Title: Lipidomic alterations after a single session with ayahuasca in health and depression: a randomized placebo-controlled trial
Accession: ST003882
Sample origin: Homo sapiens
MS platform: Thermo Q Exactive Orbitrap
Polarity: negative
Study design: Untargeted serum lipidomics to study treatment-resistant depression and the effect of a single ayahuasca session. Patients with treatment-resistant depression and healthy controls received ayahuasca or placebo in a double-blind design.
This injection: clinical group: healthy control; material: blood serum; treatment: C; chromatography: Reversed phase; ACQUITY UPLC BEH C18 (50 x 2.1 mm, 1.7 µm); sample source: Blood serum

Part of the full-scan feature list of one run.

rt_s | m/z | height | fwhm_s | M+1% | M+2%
42 | 254.6232 | 1.7e5 | 4 | 51 | -
42 | 332.8839 | 1.4e5 | 15 | - | -
42 | 255.9606 | 1.2e5 | 18 | - | -
42 | 115.9207 | 1.2e5 | 20 | - | -
42 | 316.9255 | 1.1e5 | 27 | - | -
42 | 336.9098 | 1.1e5 | 9 | - | -
42 | 263.6282 | 8.9e4 | 3 | - | -
42 | 142.0120 | 7.4e4 | 11 | - | -
43 | 396.9307 | 2.3e5 | 7 | - | -
43 | 255.6310 | 2.0e5 | 4 | - | -
43 | 336.9642 | 1.6e5 | 7 | - | -
43 | 311.6657 | 9.4e4 | 3 | - | -
43 | 381.0090 | 8.3e4 | 7 | - | -
44 | 140.9128 | 2.3e5 | 3 | - | -
44 | 290.8835 | 1.7e5 | 3 | - | -
44 | 519.2400 | 1.5e5 | 8 | - | -
44 | 350.8501 | 1.3e5 | 10 | - | -
44 | 142.9098 | 9.0e4 | 10 | - | -
44 | 208.9450 | 2.1e5 | 4 | - | -
44 | 208.9243 | 1.8e5 | 5 | - | -
44 | 146.9084 | 1.8e5 | 4 | - | -
44 | 251.9807 | 1.5e5 | 8 | - | -
44 | 227.9972 | 1.3e5 | 3 | - | -
44 | 297.1706 | 8.9e4 | 5 | - | -
44 | 154.0146 | 7.7e4 | 12 | - | -
45 | 132.9543 | 3.8e5 | 5 | - | -
45 | 181.0004 | 3.7e5 | 5 | - | -
45 | 165.0054 | 3.5e5 | 6 | - | -
45 | 202.9971 | 3.1e5 | 5 | - | -
45 | 129.0194 | 3.1e5 | 6 | - | -
45 | 257.1032 | 1.7e5 | 6 | - | -
45 | 212.9357 | 1.5e5 | 5 | - | -
45 | 194.9556 | 1.5e5 | 6 | - | -
45 | 357.0073 | 1.4e5 | 6 | - | -
45 | 254.9818 | 1.4e5 | 4 | - | -
45 | 217.1082 | 1.1e5 | 9 | - | -
45 | 141.0034 | 1.1e5 | 8 | - | -
45 | 323.0211 | 1.0e5 | 4 | - | -
45 | 241.1445 | 1.0e5 | 22 | - | -
45 | 387.1659 | 1.0e5 | 4 | - | -
